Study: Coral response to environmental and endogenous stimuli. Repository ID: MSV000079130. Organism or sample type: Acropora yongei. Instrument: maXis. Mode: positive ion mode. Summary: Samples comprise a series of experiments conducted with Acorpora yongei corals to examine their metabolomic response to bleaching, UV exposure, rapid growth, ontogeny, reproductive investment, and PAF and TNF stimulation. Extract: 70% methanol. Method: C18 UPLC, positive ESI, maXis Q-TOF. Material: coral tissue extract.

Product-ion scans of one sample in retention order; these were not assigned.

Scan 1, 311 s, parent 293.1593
91.0602 | 184,
107.0884 | 153,
109.0654 | 217,
109.0975 | 130,
119.0847 | 157,
121.0968 | 126,
135.0752 | 130,
137.0593 | 999,
138.0645 | 157,
142.9313 | 124,
146.0700 | 120,
158.9229 | 118,
160.1219 | 134,
163.1200 | 151,
175.1086 | 196,
189.0297 | 122,
209.0884 | 118,
225.1438 | 134

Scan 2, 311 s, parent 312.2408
98.9838 | 77,
105.0735 | 72,
119.0846 | 113,
123.1151 | 89,
125.0592 | 126,
135.0835 | 77,
135.1166 | 76,
137.0597 | 999,
138.0612 | 129,
147.1159 | 112,
149.0896 | 74,
149.1334 | 77,
151.0766 | 71,
161.0955 | 105,
161.1712 | 71,
209.1172 | 73,
213.0860 | 73,
234.1336 | 72

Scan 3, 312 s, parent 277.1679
107.0849 | 239,
109.0633 | 285,
123.0870 | 233,
125.0577 | 173,
131.0022 | 170,
133.0947 | 170,
135.0805 | 372,
137.0587 | 999,
138.0651 | 333,
149.0558 | 197,
149.0946 | 263,
151.0695 | 221,
151.1115 | 164,
152.0372 | 179,
167.0760 | 224,
170.9543 | 191,
201.0380 | 188,
221.0479 | 194

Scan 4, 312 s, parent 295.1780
96.0942 | 136,
107.0870 | 219,
109.0646 | 123,
111.0428 | 328,
115.0532 | 140,
119.8606 | 119,
135.1096 | 119,
137.0595 | 999,
138.0628 | 281,
147.9862 | 152,
152.0323 | 125,
160.0894 | 127,
161.0951 | 190,
163.0770 | 127,
165.0423 | 138,
165.0912 | 125,
175.1032 | 140,
175.1175 | 171

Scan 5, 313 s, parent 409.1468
105.0718 | 799,
126.0302 | 842,
126.9972 | 771,
161.1364 | 870,
164.1031 | 785,
171.9893 | 785,
181.0071 | 899,
210.0830 | 985,
245.2067 | 842,
249.9697 | 856,
264.1646 | 913,
277.1787 | 899,
305.1391 | 885,
318.1943 | 999,
323.1516 | 885,
372.2431 | 813,
379.2758 | 913,
389.1862 | 799

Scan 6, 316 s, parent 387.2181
109.0644 | 824,
111.0394 | 699,
129.0715 | 749,
143.0220 | 749,
147.0798 | 712,
189.1258 | 737,
195.0365 | 836,
207.0305 | 999,
231.1198 | 686,
243.1210 | 936,
249.1299 | 887,
259.0077 | 686,
261.0809 | 674,
262.0304 | 774,
273.2198 | 699,
316.1523 | 749,
325.3228 | 799,
362.8909 | 662

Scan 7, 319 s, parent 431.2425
150.0587 | 850,
153.0501 | 939,
162.1357 | 925,
168.0681 | 894,
193.0517 | 999,
208.1661 | 865,
210.0338 | 939,
217.0423 | 850,
247.1675 | 894,
259.1680 | 880,
263.1270 | 835,
280.1318 | 939,
287.1536 | 969,
301.2231 | 820,
332.1825 | 894,
345.1470 | 775,
369.2003 | 954,
386.2919 | 791

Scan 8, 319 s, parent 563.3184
136.1080 | 934,
145.0091 | 830,
159.0061 | 753,
184.0718 | 740,
226.9515 | 701,
261.0939 | 804,
268.1318 | 830,
289.1096 | 804,
292.1495 | 753,
303.0911 | 999,
335.0469 | 792,
350.2310 | 817,
361.2287 | 947,
373.2072 | 882,
379.0856 | 856,
409.0904 | 727,
477.2421 | 688,
561.3012 | 688

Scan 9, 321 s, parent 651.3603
124.0781 | 637,
159.1148 | 571,
183.1146 | 637,
269.9922 | 637,
293.1316 | 582,
304.0859 | 724,
307.1336 | 670,
389.1049 | 604,
418.2660 | 769,
437.1525 | 615,
469.8703 | 615,
523.5508 | 560,
548.2245 | 582,
564.3335 | 659,
587.2886 | 604,
618.3748 | 571,
649.2730 | 999,
649.3761 | 769

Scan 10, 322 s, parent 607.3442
135.0000 | 737,
153.0471 | 737,
169.0856 | 724,
191.0708 | 999,
258.0919 | 724,
274.0751 | 750,
334.2304 | 687,
347.1899 | 762,
384.2594 | 812,
399.1832 | 787,
421.2132 | 737,
433.0090 | 737,
435.1900 | 712,
467.0138 | 737,
474.1978 | 837,
533.2861 | 762,
575.3209 | 750,
605.3451 | 862

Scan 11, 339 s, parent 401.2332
97.9683 | 861,
115.0489 | 749,
119.0840 | 708,
131.0091 | 694,
131.0899 | 763,
197.0846 | 999,
201.0183 | 763,
207.0504 | 805,
223.1371 | 888,
225.9122 | 708,
243.1414 | 749,
249.0827 | 694,
305.9978 | 818,
316.1486 | 735,
320.2917 | 721,
365.1956 | 721,
394.9606 | 763,
399.1642 | 805

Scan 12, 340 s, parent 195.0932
95.0488 | 249,
111.0457 | 245,
121.0283 | 999,
123.0320 | 169,
123.0805 | 142,
131.9493 | 187,
139.0409 | 239,
140.9589 | 218,
149.0604 | 128,
152.0791 | 176,
154.0711 | 190,
156.9598 | 197,
162.0317 | 166,
167.0350 | 218,
169.0111 | 242,
172.9902 | 194,
174.9879 | 162,
192.9797 | 204

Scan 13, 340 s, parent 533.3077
116.1145 | 686,
119.0472 | 638,
167.0710 | 674,
193.0883 | 698,
200.0856 | 794,
234.1401 | 662,
291.1570 | 746,
302.9629 | 782,
315.1518 | 674,
352.8616 | 650,
362.3226 | 650,
364.8803 | 722,
406.1972 | 698,
471.2913 | 758,
473.2713 | 999,
475.2181 | 638,
498.3745 | 638,
510.0603 | 638

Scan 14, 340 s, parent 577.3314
109.0623 | 999,
124.0783 | 954,
139.0726 | 910,
150.1025 | 776,
154.1229 | 850,
167.0659 | 805,
201.0410 | 805,
297.1850 | 835,
344.0313 | 969,
360.8656 | 776,
375.2129 | 984,
393.6923 | 894,
394.8581 | 940,
414.1333 | 954,
414.2508 | 969,
463.2252 | 910,
536.6653 | 850,
575.2509 | 880

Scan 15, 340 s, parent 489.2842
121.0971 | 791,
143.0887 | 777,
157.1020 | 763,
164.0902 | 777,
169.0292 | 874,
193.0876 | 763,
213.1283 | 874,
237.2290 | 749,
265.0837 | 944,
279.2065 | 791,
285.2311 | 763,
289.1298 | 791,
333.1771 | 833,
335.2145 | 819,
338.1687 | 999,
453.3284 | 916,
486.1875 | 791,
486.2665 | 777

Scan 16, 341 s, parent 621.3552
137.0848 | 737,
157.1594 | 762,
167.1405 | 712,
170.0580 | 750,
230.1256 | 737,
251.0782 | 737,
307.1689 | 712,
308.1917 | 774,
347.9070 | 687,
350.1341 | 899,
437.1883 | 674,
438.1940 | 700,
439.2361 | 762,
463.2252 | 825,
466.0909 | 712,
476.2382 | 774,
498.2945 | 999,
519.1935 | 662

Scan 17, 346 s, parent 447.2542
95.0921 | 120,
130.0041 | 107,
137.0963 | 120,
149.1374 | 107,
172.0159 | 167,
184.1665 | 119,
185.0625 | 132,
235.1301 | 999,
236.1304 | 158,
252.0691 | 132,
253.1342 | 194,
265.0737 | 126,
297.1813 | 111,
299.8461 | 109,
321.1078 | 115,
326.2675 | 235,
389.2228 | 188,
430.2148 | 124

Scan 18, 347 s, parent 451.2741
105.0309 | 103,
129.0462 | 109,
170.9961 | 118,
175.0668 | 120,
184.0759 | 125,
191.1016 | 112,
195.1005 | 114,
220.1258 | 120,
235.1339 | 118,
252.2638 | 112,
257.1470 | 105,
305.1074 | 129,
326.2662 | 999,
327.2746 | 351,
328.2757 | 145,
333.2097 | 107,
336.2464 | 101,
411.2668 | 114

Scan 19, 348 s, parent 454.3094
98.9836 | 145,
104.1068 | 999,
109.0999 | 145,
161.0935 | 195,
184.0725 | 449,
185.0782 | 183,
191.0991 | 147,
207.0938 | 177,
258.0962 | 152,
283.1791 | 160,
286.1061 | 152,
301.1785 | 162,
326.2724 | 162,
330.1439 | 140,
362.2056 | 175,
385.3073 | 188,
402.9793 | 145,
425.3258 | 167

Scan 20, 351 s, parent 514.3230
104.1072 | 665,
124.9974 | 210,
144.1023 | 196,
156.1382 | 181,
184.0716 | 685,
239.0903 | 184,
267.1454 | 199,
273.1951 | 196,
279.1102 | 170,
279.9887 | 173,
296.1568 | 181,
305.1007 | 170,
314.1341 | 999,
315.1383 | 181,
341.1729 | 181,
404.7908 | 170,
437.2257 | 222,
453.2599 | 176

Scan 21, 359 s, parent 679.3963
148.1194 | 765,
181.0898 | 999,
200.9506 | 662,
203.1373 | 804,
220.1021 | 753,
266.1669 | 830,
287.1061 | 739,
328.0457 | 688,
333.0570 | 856,
381.1612 | 765,
392.8948 | 779,
440.1748 | 765,
457.1965 | 779,
459.1177 | 830,
460.2741 | 649,
564.2961 | 649,
587.3565 | 714,
592.3446 | 688

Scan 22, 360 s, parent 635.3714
226.9498 | 767,
274.1718 | 840,
277.0335 | 718,
279.0772 | 731,
302.1913 | 804,
327.2321 | 633,
337.1298 | 670,
342.1995 | 657,
388.2427 | 670,
410.1179 | 999,
413.2716 | 682,
444.9316 | 889,
459.2252 | 804,
471.2918 | 767,
491.2565 | 646,
508.2646 | 682,
589.3851 | 731,
632.3692 | 804

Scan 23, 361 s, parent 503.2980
104.1030 | 999,
110.0770 | 601,
113.1021 | 522,
143.0865 | 928,
147.1186 | 522,
163.0087 | 504,
190.1648 | 539,
200.9595 | 522,
236.1791 | 548,
261.1553 | 530,
325.1367 | 557,
329.1322 | 548,
334.2173 | 504,
347.7033 | 495,
349.1967 | 504,
362.1261 | 495,
363.6653 | 548,
445.3306 | 575

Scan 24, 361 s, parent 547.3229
141.1056 | 834,
143.1079 | 721,
257.0708 | 721,
268.1810 | 746,
280.1188 | 721,
326.9082 | 771,
329.2152 | 670,
333.1303 | 822,
340.1227 | 999,
345.2361 | 670,
375.0862 | 797,
375.1966 | 759,
377.2245 | 949,
436.0600 | 809,
487.2907 | 759,
488.3540 | 645,
516.2599 | 657,
544.8250 | 759

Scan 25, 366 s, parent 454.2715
109.1015 | 192,
110.1099 | 197,
137.0425 | 197,
149.1502 | 197,
181.1805 | 189,
199.1514 | 186,
225.1167 | 280,
258.2485 | 192,
282.2798 | 283,
311.2546 | 760,
312.2592 | 460,
313.2734 | 999,
314.2757 | 466,
349.2473 | 203,
352.1749 | 212,
377.2461 | 342,
395.2643 | 230,
411.2171 | 218

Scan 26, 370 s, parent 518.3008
134.0815 | 190,
146.9808 | 913,
171.0038 | 175,
176.1110 | 233,
179.1453 | 218,
184.0763 | 190,
197.1265 | 184,
258.1051 | 175,
273.0651 | 175,
289.1557 | 484,
313.2739 | 999,
314.2735 | 340,
336.0819 | 181,
337.1737 | 187,
355.1791 | 193,
421.1446 | 184,
459.2487 | 772,
482.2981 | 227

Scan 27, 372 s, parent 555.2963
177.0271 | 48,
178.0307 | 30,
233.0900 | 282,
234.0922 | 40,
251.1025 | 31,
289.1532 | 999,
290.1566 | 190,
291.1948 | 45,
307.1660 | 125,
308.1629 | 28,
553.3054 | 24

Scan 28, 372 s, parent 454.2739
98.9872 | 141,
104.1067 | 174,
124.0181 | 132,
131.0817 | 139,
163.0672 | 146,
174.1224 | 144,
175.1217 | 139,
185.0098 | 146,
185.0748 | 151,
207.1732 | 148,
213.1249 | 172,
216.0694 | 146,
223.0344 | 144,
283.2863 | 137,
308.0931 | 144,
313.2747 | 999,
314.2772 | 320,
319.1950 | 153

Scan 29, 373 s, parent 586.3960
104.1071 | 146,
105.1102 | 104,
155.0374 | 110,
179.0998 | 97,
213.1104 | 108,
233.0901 | 135,
253.0619 | 106,
289.1490 | 95,
310.9818 | 92,
318.2396 | 466,
319.2231 | 139,
319.2420 | 103,
320.2535 | 999,
321.2560 | 247,
459.2487 | 585,
460.2547 | 172,
518.3189 | 471,
519.3244 | 166

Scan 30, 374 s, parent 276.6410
104.1058 | 172,
105.0695 | 193,
112.9916 | 323,
137.0594 | 368,
158.0412 | 305,
161.0935 | 202,
162.9480 | 205,
167.0472 | 216,
174.0990 | 219,
180.9518 | 267,
184.0738 | 999,
192.9580 | 320,
194.9418 | 169,
210.9657 | 252,
214.9624 | 178,
216.9805 | 169,
228.9766 | 190,
245.0348 | 172

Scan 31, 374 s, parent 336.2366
94.0258 | 69,
102.0962 | 59,
104.1068 | 112,
112.9908 | 59,
123.0451 | 79,
143.0385 | 60,
150.0914 | 62,
152.0544 | 83,
155.0581 | 60,
166.0614 | 74,
172.0881 | 79,
192.9611 | 68,
198.9693 | 69,
214.1112 | 65,
220.1285 | 999,
221.1340 | 164,
222.0579 | 68,
296.9068 | 82

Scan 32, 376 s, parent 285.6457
104.1066 | 220,
105.1163 | 227,
112.9905 | 493,
124.9974 | 293,
127.0775 | 190,
139.9867 | 207,
149.0263 | 241,
162.9448 | 203,
184.0743 | 999,
192.9586 | 403,
208.0019 | 217,
209.0077 | 220,
210.9601 | 265,
220.1489 | 234,
242.0869 | 220,
254.9872 | 338,
256.0370 | 210,
256.1230 | 269

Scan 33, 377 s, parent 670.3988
104.1067 | 49,
171.0607 | 52,
184.0722 | 999,
185.0771 | 58,
215.0175 | 44,
225.1376 | 39,
300.9079 | 40,
336.2373 | 43,
343.2334 | 43,
354.2226 | 76,
483.3545 | 59,
484.3711 | 61,
525.5509 | 48,
529.2163 | 48,
532.2056 | 44,
652.3982 | 48,
652.4312 | 54,
653.4247 | 90

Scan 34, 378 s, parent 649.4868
165.1120 | 283,
166.1156 | 71,
177.1275 | 61,
182.1154 | 73,
194.1134 | 211,
220.1308 | 165,
226.9482 | 51,
318.2390 | 89,
319.2455 | 39,
334.2115 | 72,
335.2016 | 57,
335.2418 | 37,
336.2493 | 999,
337.2489 | 208,
353.2304 | 48,
373.0835 | 38,
479.3304 | 38,
646.4194 | 102

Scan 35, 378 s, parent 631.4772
165.1099 | 37,
184.0719 | 27,
194.1152 | 22,
318.2398 | 999,
319.2416 | 214,
320.2442 | 20,
336.2498 | 101

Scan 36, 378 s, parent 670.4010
184.0723 | 999,
185.0804 | 151,
185.0993 | 78,
186.0760 | 84,
317.1116 | 99,
318.2379 | 249,
319.2416 | 125,
353.2298 | 84,
359.1507 | 90,
359.1884 | 78,
375.2046 | 115,
409.2587 | 77,
436.7115 | 99,
510.2798 | 80,
585.1635 | 112,
590.3212 | 84,
632.3825 | 84,
652.4020 | 117

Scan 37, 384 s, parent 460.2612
120.9662 | 170,
138.9691 | 79,
145.9922 | 121,
165.0856 | 76,
176.9906 | 790,
177.9962 | 129,
181.0574 | 76,
195.0020 | 234,
215.1466 | 81,
287.1851 | 90,
337.2654 | 95,
359.2183 | 78,
399.2527 | 101,
417.2360 | 999,
418.2366 | 293,
419.2416 | 100,
441.2739 | 104,
442.2820 | 108

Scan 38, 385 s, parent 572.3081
104.1062 | 144,
107.9655 | 106,
169.0859 | 106,
183.1308 | 115,
261.1611 | 119,
274.0262 | 227,
290.0884 | 104,
325.0964 | 129,
330.2444 | 131,
339.2012 | 108,
391.2632 | 106,
433.3328 | 110,
434.2779 | 131,
445.2677 | 999,
446.2691 | 245,
491.2112 | 127,
504.3412 | 441,
505.3416 | 156

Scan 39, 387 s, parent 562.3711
104.1077 | 928,
132.1076 | 226,
147.0137 | 999,
178.1105 | 229,
209.0855 | 229,
236.2365 | 200,
247.1483 | 215,
263.2395 | 204,
273.1109 | 222,
349.1473 | 204,
454.2561 | 269,
463.2672 | 204,
467.2293 | 229,
472.2976 | 215,
490.3820 | 287,
501.2993 | 233,
503.3977 | 200,
531.7977 | 218

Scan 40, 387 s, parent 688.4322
132.1115 | 393,
139.0489 | 460,
167.0759 | 393,
169.0729 | 413,
184.0713 | 999,
216.1164 | 380,
226.9483 | 406,
251.1125 | 373,
289.1596 | 473,
334.2417 | 400,
393.2486 | 393,
405.2264 | 406,
482.3556 | 440,
543.2921 | 373,
550.2485 | 373,
644.4203 | 380,
652.4532 | 393,
686.4481 | 393

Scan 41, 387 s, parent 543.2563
107.0843 | 117,
120.9961 | 108,
123.0803 | 110,
147.0157 | 999,
165.0235 | 591,
166.0294 | 196,
224.9229 | 102,
244.9958 | 264,
262.2234 | 106,
331.1815 | 110,
354.1069 | 108,
402.2074 | 104,
431.4207 | 110,
445.2628 | 244,
460.5042 | 126,
478.7989 | 120,
485.2564 | 113,
487.2799 | 115

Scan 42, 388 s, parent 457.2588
93.0692 | 385,
107.9656 | 414,
125.1001 | 488,
126.0725 | 407,
139.0725 | 518,
159.1150 | 414,
184.0766 | 999,
195.1226 | 614,
207.1163 | 414,
226.1366 | 451,
243.1787 | 466,
245.1440 | 407,
257.1789 | 436,
295.1197 | 444,
316.9100 | 422,
406.6945 | 407,
423.3654 | 429,
437.2652 | 503

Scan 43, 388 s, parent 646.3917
184.0709 | 653,
240.0882 | 481,
275.1212 | 488,
287.0489 | 443,
335.1378 | 421,
349.2221 | 458,
360.2532 | 443,
378.0592 | 646,
437.3318 | 526,
441.8424 | 458,
463.2886 | 999,
484.2584 | 458,
488.2343 | 533,
494.5739 | 466,
504.3477 | 398,
524.7541 | 488,
573.3143 | 421,
587.2911 | 631

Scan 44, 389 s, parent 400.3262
85.0298 | 141,
95.0843 | 141,
125.1312 | 143,
129.0778 | 145,
131.1047 | 166,
144.1009 | 999,
159.1214 | 143,
162.1127 | 143,
199.1069 | 148,
212.9538 | 141,
239.2334 | 468,
257.2472 | 220,
283.2526 | 175,
284.2737 | 148,
315.1656 | 161,
341.2695 | 676,
342.2826 | 163,
398.3653 | 150

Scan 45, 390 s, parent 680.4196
104.1048 | 90,
184.0724 | 999,
185.0773 | 73,
196.0641 | 65,
210.1086 | 86,
260.1426 | 70,
329.0773 | 67,
367.6718 | 66,
384.7050 | 67,
428.2192 | 76,
451.3471 | 86,
482.3664 | 101,
519.7510 | 70,
529.2885 | 130,
533.2953 | 72,
537.3381 | 66,
611.4789 | 66,
644.4153 | 87

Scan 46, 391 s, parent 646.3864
104.1055 | 166,
137.0589 | 114,
184.0702 | 429,
194.1117 | 114,
216.9978 | 99,
225.0691 | 110,
243.9485 | 120,
318.2396 | 109,
334.2379 | 103,
363.1996 | 103,
378.2560 | 116,
415.9326 | 105,
436.3495 | 122,
472.3556 | 243,
525.2137 | 103,
555.2876 | 107,
577.3614 | 114,
644.3998 | 999

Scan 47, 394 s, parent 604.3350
120.9920 | 112,
185.0700 | 100,
220.1260 | 112,
310.9055 | 103,
390.3315 | 107,
419.2712 | 182,
420.2959 | 105,
421.2935 | 159,
422.3071 | 128,
485.2536 | 102,
504.3399 | 116,
543.2783 | 155,
544.1234 | 103,
545.2852 | 999,
546.2871 | 404,
547.2994 | 164,
602.3374 | 114,
604.3339 | 167

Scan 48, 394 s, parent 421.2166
105.0677 | 348,
109.0977 | 175,
121.1037 | 219,
132.0889 | 204,
133.0697 | 179,
137.1301 | 207,
145.0211 | 182,
146.9828 | 999,
172.0284 | 216,
173.1328 | 200,
221.0546 | 482,
222.1562 | 182,
254.9150 | 172,
321.1411 | 316,
333.1736 | 172,
373.2112 | 197,
396.4695 | 210,
419.2279 | 172

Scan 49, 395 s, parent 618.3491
104.1061 | 41,
146.9808 | 32,
247.2397 | 28,
318.2426 | 37,
321.1477 | 32,
362.2245 | 30,
394.8546 | 28,
401.2443 | 39,
435.3105 | 272,
436.3180 | 90,
489.3307 | 30,
558.3373 | 26,
559.3007 | 999,
560.3057 | 310,
561.3062 | 91,
562.3049 | 48,
604.4336 | 32,
616.4161 | 73

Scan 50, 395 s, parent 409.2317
107.9672 | 696,
109.1040 | 565,
111.0773 | 999,
149.1340 | 575,
163.1093 | 606,
164.1184 | 565,
186.1302 | 636,
239.1386 | 596,
254.2007 | 969,
255.1948 | 596,
283.9389 | 636,
293.2362 | 606,
296.1776 | 596,
316.6980 | 575,
337.2512 | 646,
371.1611 | 636,
390.3120 | 676,
407.1609 | 575

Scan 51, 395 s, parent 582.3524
127.0870 | 72,
129.0712 | 59,
168.0782 | 108,
170.0789 | 63,
184.0734 | 999,
185.0736 | 215,
251.1321 | 61,
317.2117 | 70,
318.2386 | 86,
326.2860 | 82,
358.2056 | 65,
375.0206 | 62,
398.3225 | 61,
464.3315 | 69,
523.3290 | 61,
533.2505 | 60,
539.2878 | 64,
580.3799 | 103

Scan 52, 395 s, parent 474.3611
103.0357 | 119,
144.1000 | 137,
145.1005 | 129,
173.1344 | 125,
184.0790 | 137,
185.0863 | 115,
236.1496 | 999,
282.1476 | 139,
282.2345 | 119,
303.1573 | 121,
305.2260 | 123,
308.1851 | 123,
317.1054 | 111,
332.9087 | 149,
352.2865 | 125,
404.9272 | 115,
456.3614 | 147,
457.3634 | 229

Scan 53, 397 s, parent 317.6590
95.0903 | 734,
105.0717 | 847,
105.1125 | 645,
123.0850 | 999,
134.0978 | 797,
162.9476 | 696,
169.0707 | 759,
180.9588 | 771,
189.1588 | 645,
231.0777 | 645,
257.1344 | 645,
258.2750 | 721,
261.1516 | 670,
270.1595 | 847,
279.1701 | 734,
300.1809 | 759,
301.2231 | 696,
315.1519 | 658

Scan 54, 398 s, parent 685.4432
123.1644 | 102,
132.0994 | 90,
177.1069 | 108,
184.0737 | 231,
227.1989 | 999,
228.2020 | 123,
261.1162 | 88,
262.2591 | 85,
454.2947 | 87,
457.3285 | 84,
482.3594 | 110,
502.1755 | 88,
582.2694 | 108,
619.3983 | 162,
627.3035 | 85,
682.4169 | 107,
683.4177 | 85,
683.4336 | 99

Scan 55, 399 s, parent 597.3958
101.0552 | 25,
123.1179 | 24,
133.0869 | 69,
139.0396 | 30,
147.0797 | 23,
176.9597 | 23,
183.1739 | 49,
184.0728 | 301,
185.0750 | 31,
200.9561 | 25,
206.1236 | 30,
227.1994 | 999,
228.2040 | 128,
341.7019 | 28,
414.3151 | 27,
482.3574 | 44,
530.3516 | 27,
594.0262 | 29

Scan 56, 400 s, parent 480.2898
104.1070 | 189,
111.1138 | 49,
124.0138 | 52,
124.9973 | 89,
135.1110 | 40,
184.0727 | 157,
247.2407 | 38,
253.0206 | 35,
265.2487 | 60,
283.2648 | 47,
284.2650 | 42,
308.2913 | 234,
309.2968 | 129,
317.3026 | 36,
339.2881 | 999,
340.2903 | 221,
341.3023 | 230,
463.3224 | 41

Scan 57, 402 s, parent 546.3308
104.1070 | 117,
133.9754 | 38,
135.1135 | 43,
139.1099 | 43,
146.9820 | 999,
147.9879 | 71,
285.2744 | 57,
291.1804 | 40,
339.2864 | 51,
341.3028 | 494,
342.3059 | 177,
363.2849 | 45,
482.3328 | 42,
485.2637 | 96,
486.2665 | 53,
487.2790 | 431,
488.2831 | 235,
489.2867 | 51

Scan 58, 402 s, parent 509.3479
97.0230 | 27,
104.1062 | 93,
106.1104 | 27,
114.0924 | 28,
158.9632 | 30,
167.1454 | 28,
168.0782 | 96,
170.0525 | 35,
183.1685 | 30,
184.0716 | 252,
192.9573 | 29,
227.1993 | 999,
228.2030 | 148,
338.3082 | 30,
425.2425 | 27,
434.2736 | 29,
481.1229 | 29,
506.3905 | 33

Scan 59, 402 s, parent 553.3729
124.9864 | 136,
133.0871 | 204,
158.0986 | 123,
168.1400 | 140,
213.0147 | 127,
214.9186 | 129,
227.1980 | 999,
228.2022 | 300,
254.1143 | 147,
257.0255 | 138,
266.9042 | 136,
339.2946 | 228,
341.2998 | 193,
394.2645 | 123,
417.0864 | 123,
491.2684 | 138,
495.2995 | 138,
551.3322 | 134

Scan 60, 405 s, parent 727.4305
184.0718 | 999,
185.0763 | 229,
225.0690 | 265,
295.1635 | 233,
300.9304 | 253,
305.1338 | 225,
317.1645 | 233,
325.2144 | 233,
355.2574 | 249,
464.3411 | 249,
492.8351 | 229,
505.2388 | 292,
524.2388 | 249,
611.2615 | 265,
662.2543 | 261,
667.2828 | 229,
711.5103 | 253,
713.4385 | 221

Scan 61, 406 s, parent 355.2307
102.9224 | 657,
111.1160 | 841,
118.9169 | 907,
120.8759 | 868,
121.1018 | 775,
136.0707 | 697,
157.1019 | 644,
161.0906 | 697,
184.0721 | 999,
185.0481 | 684,
199.0255 | 618,
211.0964 | 986,
240.0542 | 815,
273.1737 | 697,
289.9288 | 736,
303.0251 | 789,
324.9530 | 750,
325.3478 | 723

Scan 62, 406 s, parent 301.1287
104.1073 | 202,
112.9891 | 167,
117.9963 | 137,
125.0035 | 115,
135.9245 | 115,
136.9301 | 999,
154.9427 | 202,
162.9448 | 158,
172.9501 | 125,
180.9562 | 179,
184.0729 | 322,
192.9542 | 195,
198.9657 | 151,
210.9660 | 169,
211.9691 | 106,
226.9603 | 153,
228.0260 | 122,
275.1497 | 137

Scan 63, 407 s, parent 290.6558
112.9919 | 663,
131.0037 | 437,
139.0282 | 399,
147.1187 | 331,
167.0448 | 331,
176.9443 | 322,
177.0343 | 307,
178.0978 | 355,
184.0734 | 999,
192.9577 | 331,
194.9896 | 303,
227.2012 | 845,
230.9327 | 312,
245.1538 | 351,
254.9910 | 519,
256.0189 | 317,
273.0065 | 312,
289.1476 | 312

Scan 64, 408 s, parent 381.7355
97.0645 | 338,
184.0736 | 381,
225.1834 | 333,
240.0979 | 999,
251.2079 | 322,
262.0824 | 349,
272.1653 | 338,
282.1694 | 376,
291.1707 | 591,
292.1740 | 333,
295.8352 | 370,
296.0614 | 376,
299.6738 | 457,
300.1659 | 392,
302.1394 | 370,
312.1703 | 370,
357.6974 | 333,
378.1335 | 387

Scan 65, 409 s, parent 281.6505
104.1079 | 520,
111.1149 | 142,
112.9902 | 414,
121.0231 | 149,
125.0005 | 277,
130.9954 | 142,
136.9294 | 332,
149.0240 | 287,
151.0268 | 152,
162.9443 | 200,
184.0722 | 999,
192.9554 | 274,
210.9667 | 149,
224.1047 | 140,
227.2003 | 156,
228.9790 | 142,
235.0453 | 140,
246.0516 | 154

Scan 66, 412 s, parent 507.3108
89.8998 | 495,
93.0690 | 537,
104.1060 | 842,
142.0522 | 487,
168.0812 | 999,
184.0689 | 487,
237.0843 | 512,
260.9388 | 470,
265.0992 | 479,
271.3047 | 479,
272.1313 | 479,
298.1146 | 520,
371.2133 | 627,
443.2565 | 528,
445.2606 | 834,
446.2679 | 553,
463.2496 | 470,
490.3832 | 470

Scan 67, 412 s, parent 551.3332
169.0969 | 572,
184.0777 | 999,
206.0861 | 600,
210.0864 | 936,
277.2306 | 600,
322.1208 | 509,
330.0883 | 600,
341.3054 | 636,
351.2847 | 518,
445.2453 | 645,
461.2556 | 590,
473.3228 | 545,
481.2442 | 736,
488.2948 | 609,
489.2791 | 763,
519.8226 | 527,
526.1807 | 545,
548.4008 | 590

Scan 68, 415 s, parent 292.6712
104.1071 | 661,
112.9905 | 678,
136.9314 | 168,
154.9411 | 241,
162.9466 | 280,
172.9559 | 161,
180.9546 | 228,
184.0713 | 999,
192.9540 | 222,
210.9661 | 444,
226.0121 | 219,
228.9769 | 219,
236.9823 | 181,
240.0310 | 297,
254.9942 | 215,
273.0112 | 213,
275.1727 | 286,
284.1771 | 192

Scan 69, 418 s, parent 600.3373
104.1070 | 838,
185.0775 | 82,
195.0945 | 77,
304.2105 | 74,
351.1282 | 102,
352.8981 | 77,
450.2943 | 82,
451.2533 | 279,
473.3008 | 999,
474.3010 | 439,
495.2811 | 70,
510.3018 | 99,
532.3723 | 859,
532.7122 | 74,
533.3779 | 321,
534.3828 | 141,
543.2725 | 87,
566.3203 | 75

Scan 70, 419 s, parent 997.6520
104.1071 | 81,
238.0874 | 36,
327.1516 | 42,
410.2251 | 38,
467.3322 | 69,
473.2936 | 59,
487.3146 | 39,
510.3924 | 193,
511.3896 | 78,
512.4258 | 39,
529.3583 | 41,
532.3726 | 999,
533.3779 | 333,
534.3804 | 101,
535.3757 | 55,
536.3516 | 49,
542.2476 | 44,
545.3338 | 40

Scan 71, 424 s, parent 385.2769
95.0706 | 810,
95.0842 | 878,
104.1087 | 999,
107.0863 | 702,
112.9917 | 823,
118.0869 | 743,
134.1043 | 823,
159.1151 | 959,
169.1012 | 743,
172.9505 | 837,
183.0444 | 662,
183.1359 | 689,
184.0791 | 675,
187.1518 | 675,
259.0904 | 662,
303.1838 | 905,
320.3338 | 837,
324.3177 | 891

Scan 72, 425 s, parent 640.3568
115.0722 | 107,
155.0083 | 105,
156.1054 | 117,
184.0711 | 565,
185.0776 | 305,
212.9448 | 101,
214.0731 | 119,
216.1224 | 352,
217.1243 | 112,
280.1577 | 101,
330.0667 | 101,
337.1256 | 105,
341.3023 | 999,
342.3072 | 197,
373.1929 | 148,
474.3105 | 101,
587.3940 | 105,
637.4617 | 119

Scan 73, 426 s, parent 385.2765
98.9832 | 812,
99.0446 | 952,
121.1012 | 858,
135.0116 | 968,
135.1228 | 702,
141.1264 | 905,
145.1022 | 999,
150.1412 | 874,
183.0283 | 718,
183.1118 | 749,
184.0771 | 702,
214.9884 | 858,
223.0582 | 796,
241.0354 | 733,
258.0952 | 843,
323.1219 | 733,
327.2274 | 858,
349.2327 | 733

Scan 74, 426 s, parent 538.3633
104.1056 | 412,
125.0004 | 118,
155.0084 | 74,
184.0720 | 999,
185.0770 | 66,
257.1494 | 102,
269.0705 | 67,
285.1459 | 80,
296.1781 | 75,
306.0983 | 86,
355.3191 | 146,
406.6537 | 80,
437.2639 | 539,
437.3069 | 94,
438.2662 | 128,
462.3064 | 76,
497.3091 | 79,
520.3722 | 191
